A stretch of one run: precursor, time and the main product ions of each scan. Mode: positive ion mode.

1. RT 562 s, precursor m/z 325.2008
[82.0647, 162], [126.1809, 41], [128.0701, 999], [148.4967, 62], [148.5183, 71]
[173.5030, 105], [260.2446, 49]

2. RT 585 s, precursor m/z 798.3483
[223.0047, 224], [249.0566, 149], [264.0804, 999], [281.0832, 549], [282.0906, 516]
[300.1010, 239], [324.1012, 569], [337.1098, 327], [350.1179, 141], [360.1016, 254]

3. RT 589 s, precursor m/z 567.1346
[127.0385, 42], [153.0181, 999], [195.0289, 54], [261.0409, 45], [301.0717, 277]

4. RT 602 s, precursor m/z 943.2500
[153.0180, 999], [179.0340, 108], [191.0337, 196], [195.0291, 108], [219.0288, 253]
[261.0395, 113], [341.1030, 288], [493.1148, 95], [517.1135, 96], [601.1373, 316]

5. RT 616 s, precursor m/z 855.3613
[249.1451, 150], [293.1352, 368], [311.1445, 79], [353.1564, 183], [397.1463, 999]
[437.2131, 69], [481.2043, 149]

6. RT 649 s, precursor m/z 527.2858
[102.8797, 483], [259.2044, 451], [465.2461, 768], [483.2559, 999]

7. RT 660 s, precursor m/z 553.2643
[169.1006, 39], [225.1645, 72], [227.1791, 51], [243.1741, 41], [267.1741, 50]
[269.1886, 74], [287.2001, 67], [437.2137, 52], [479.2246, 114], [553.2614, 999]

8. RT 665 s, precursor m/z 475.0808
[153.0178, 743], [165.0910, 125], [203.8878, 54], [220.0423, 999], [246.0213, 443]
[304.3530, 57], [323.0691, 191], [372.0533, 930], [398.0603, 62], [413.0034, 68]

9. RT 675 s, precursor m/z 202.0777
[143.0251, 999], [173.4977, 48], [173.5160, 133]

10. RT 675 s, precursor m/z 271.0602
[137.8529, 24], [159.1163, 24], [198.1030, 45], [213.1268, 146], [271.0598, 999]

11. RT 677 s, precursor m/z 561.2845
[173.1162, 358], [294.2141, 443], [387.1466, 357], [526.2980, 971], [544.3101, 999]

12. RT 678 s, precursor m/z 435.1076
[151.0379, 71], [241.0497, 154], [270.0521, 104], [282.0511, 147], [371.8250, 41]
[403.0795, 75], [435.1075, 999]

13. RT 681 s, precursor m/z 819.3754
[175.1478, 94], [203.0524, 999], [377.1942, 231], [421.1844, 472]

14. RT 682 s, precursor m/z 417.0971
[153.1321, 39], [155.0099, 56], [331.6861, 50], [402.0732, 315], [417.0970, 999]

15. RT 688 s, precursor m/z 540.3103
[118.0860, 195], [143.0272, 498], [168.0588, 220], [201.0928, 292], [202.1005, 114]
[277.2160, 130], [295.2265, 75], [463.2858, 250], [478.3089, 797], [496.3195, 999]

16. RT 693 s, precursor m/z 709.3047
[389.1052, 117], [503.2634, 145], [547.2531, 81], [623.3030, 276], [665.3142, 999]
[709.3044, 60]

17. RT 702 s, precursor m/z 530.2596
[122.9130, 147], [147.1167, 319], [219.1373, 999], [237.1485, 232], [284.2434, 147]

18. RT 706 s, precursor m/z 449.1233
[173.1325, 62], [185.1317, 56], [255.0649, 120], [282.0529, 78], [284.0676, 94]
[287.0521, 62], [449.1224, 999]

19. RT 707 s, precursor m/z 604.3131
[244.1175, 239], [245.1206, 180], [271.0422, 245], [345.1436, 161], [346.1387, 312]
[347.1410, 315], [355.2330, 139], [357.2033, 999], [457.2590, 247], [458.2593, 593]

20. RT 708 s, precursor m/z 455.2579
[145.1003, 56], [187.1461, 55], [201.1631, 79], [216.0543, 55], [224.1099, 166]
[242.1206, 999], [294.2415, 62], [344.1400, 426], [352.2303, 125], [455.2574, 148]

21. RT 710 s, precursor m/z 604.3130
[146.9319, 55], [227.0520, 159], [271.0417, 799], [289.0517, 162], [352.1517, 61]
[357.2032, 999], [458.2555, 115], [543.2909, 113], [561.2665, 170], [599.9964, 65]

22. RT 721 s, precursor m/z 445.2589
[133.1004, 86], [137.0951, 48], [175.1482, 54], [248.9100, 46], [283.0961, 999]

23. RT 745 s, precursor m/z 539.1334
[115.8976, 70], [219.9691, 50], [255.0651, 413], [285.0755, 827], [399.0865, 999]
[400.0941, 769], [406.6522, 51], [539.1324, 485]

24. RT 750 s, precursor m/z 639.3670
[258.0677, 57], [350.8227, 55], [466.3145, 207], [484.3233, 249], [512.8791, 61]
[567.3250, 248], [585.3358, 999], [603.3464, 835], [606.2249, 67]

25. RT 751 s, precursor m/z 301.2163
[204.1745, 999], [232.2059, 100]

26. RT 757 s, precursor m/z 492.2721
[109.9297, 54], [222.2430, 51], [226.7977, 59], [258.0265, 63], [269.0847, 52]
[302.2472, 211], [320.2582, 999]

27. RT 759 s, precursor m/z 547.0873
[147.0440, 73], [257.0446, 261], [263.0247, 67], [263.0547, 999], [292.1613, 49]
[547.0871, 835]

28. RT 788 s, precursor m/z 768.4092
[177.0320, 94], [397.3086, 113], [466.3136, 134], [482.3084, 378], [484.3227, 101]
[500.3187, 255], [567.3252, 344], [585.3347, 999], [603.3453, 576], [657.3559, 137]

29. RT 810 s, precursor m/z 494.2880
[251.1788, 74], [260.8249, 53], [304.2633, 332], [322.2738, 999], [390.8460, 50]
[413.4085, 53]

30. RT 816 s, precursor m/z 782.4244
[231.0418, 89], [411.3248, 140], [480.3296, 174], [496.3242, 389], [498.3395, 170]
[514.3324, 302], [581.3397, 435], [599.3507, 999], [617.3618, 567], [671.3715, 165]

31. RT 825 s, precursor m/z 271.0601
[145.0041, 37], [269.2742, 47], [271.0596, 999]

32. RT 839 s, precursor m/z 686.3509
[85.9308, 56], [138.0903, 223], [178.0861, 120], [196.0962, 999], [197.8467, 60]
[205.2169, 57], [210.2623, 55], [390.3007, 95], [408.3116, 199], [426.3203, 450]

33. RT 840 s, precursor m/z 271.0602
[84.1429, 36], [115.3674, 35], [148.1877, 33], [173.4968, 124], [173.5152, 214]
[175.1087, 34], [226.4166, 39], [271.0599, 999]

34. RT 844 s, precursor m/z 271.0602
[146.0084, 33], [176.9998, 29], [271.0598, 999]

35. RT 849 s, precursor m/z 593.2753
[145.0591, 50], [185.1178, 45], [188.9396, 52], [196.8039, 56], [326.8816, 50]
[460.2231, 69], [512.9460, 75], [533.2543, 999], [593.2751, 560]

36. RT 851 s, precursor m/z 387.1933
[83.0486, 83], [175.0152, 999], [227.0474, 79], [231.0781, 133], [275.0684, 238]
[331.1314, 388]

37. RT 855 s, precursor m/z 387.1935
[83.0487, 108], [101.0593, 44], [175.0152, 999], [227.0469, 110], [231.0782, 171]
[275.0683, 263], [331.1315, 422]

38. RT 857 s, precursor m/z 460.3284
[85.0755, 259], [302.1846, 62], [313.2946, 51], [376.2591, 999]

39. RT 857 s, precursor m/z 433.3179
[139.5629, 233], [173.4988, 694], [173.5177, 974], [327.2541, 222], [376.2587, 999]

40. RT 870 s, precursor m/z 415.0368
[93.9367, 41], [119.0850, 366], [128.0365, 45], [130.9909, 116], [147.1343, 45]
[276.0426, 347], [340.0047, 999]

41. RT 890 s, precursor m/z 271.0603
[80.5501, 33], [95.2178, 38], [105.1759, 39], [122.6099, 40], [173.5004, 152]
[173.5193, 118], [185.7884, 38], [191.4779, 41], [238.5571, 39], [271.0598, 999]

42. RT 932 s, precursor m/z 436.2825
[116.4939, 51], [131.0218, 53], [149.0228, 999], [173.4990, 230], [173.5177, 284]
[185.0638, 54], [222.4667, 60]

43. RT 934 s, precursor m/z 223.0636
[83.6945, 275], [95.1246, 330], [118.2660, 281], [148.5164, 663], [173.5097, 999]

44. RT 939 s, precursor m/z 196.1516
[80.9998, 189], [81.0694, 192], [91.0568, 999], [93.0361, 114], [95.0153, 124]
[96.9946, 80], [105.0725, 41], [107.0517, 95]

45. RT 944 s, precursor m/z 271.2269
[104.3034, 177], [154.3995, 170], [173.5021, 999], [173.5193, 644], [174.4043, 171]
[185.5561, 191], [225.0737, 213], [225.3807, 170], [225.6743, 220], [267.6920, 174]

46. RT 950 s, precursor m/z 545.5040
[123.1162, 378], [184.0732, 52], [250.1738, 48], [375.1741, 41], [406.3686, 230]
[472.4152, 999], [545.5045, 290]

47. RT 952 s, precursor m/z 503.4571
[95.0848, 47], [123.1162, 278], [364.3207, 223], [383.8368, 41], [402.3710, 48]
[430.3679, 999], [503.4577, 195]

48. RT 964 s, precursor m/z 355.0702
[91.0569, 603], [171.0096, 45], [246.0066, 46], [268.9785, 242], [285.0093, 999]
[303.0199, 145], [308.8985, 64]

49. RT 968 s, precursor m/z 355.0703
[91.0569, 529], [268.9783, 247], [285.0096, 999], [303.0211, 107], [308.9025, 72]

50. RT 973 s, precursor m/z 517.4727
[123.1159, 597], [378.3358, 176], [444.3824, 999], [517.4726, 394]

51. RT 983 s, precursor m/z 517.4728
[123.1163, 405], [347.3412, 50], [378.3359, 219], [444.3832, 999], [517.4719, 216]

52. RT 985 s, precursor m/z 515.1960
[130.6706, 26], [141.3593, 25], [152.8292, 26], [173.5002, 157], [173.5192, 101]
[209.5999, 26], [312.4571, 26], [515.1948, 999]

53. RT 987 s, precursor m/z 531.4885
[123.1163, 317], [392.3526, 319], [458.3993, 999], [531.4886, 319]

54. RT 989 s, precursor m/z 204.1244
[90.9472, 264], [93.0324, 57], [99.9477, 69], [108.9573, 96], [113.9630, 999]
[121.0279, 107], [122.0709, 97], [131.9736, 335], [149.0227, 588], [149.0359, 77]

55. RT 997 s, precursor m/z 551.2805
[160.9814, 154], [211.0582, 67], [221.0020, 75], [284.1143, 46], [295.0381, 58]
[301.2109, 272], [381.8481, 50], [491.2601, 103], [533.2683, 224], [551.2802, 999]

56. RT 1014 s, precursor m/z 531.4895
[123.1163, 368], [392.3518, 212], [458.3993, 999], [531.4865, 571]

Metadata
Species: Sorghum bicolor
Mass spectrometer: Orbitrap Fusion
Study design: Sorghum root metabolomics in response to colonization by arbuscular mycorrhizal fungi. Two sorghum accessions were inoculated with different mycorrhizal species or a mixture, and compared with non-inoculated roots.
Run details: strain: accession PI29; material: root; method: HSS T3 reversed-phase LC, positive ESI, Orbitrap Fusion
Study: Sorghum Root Metabolomics
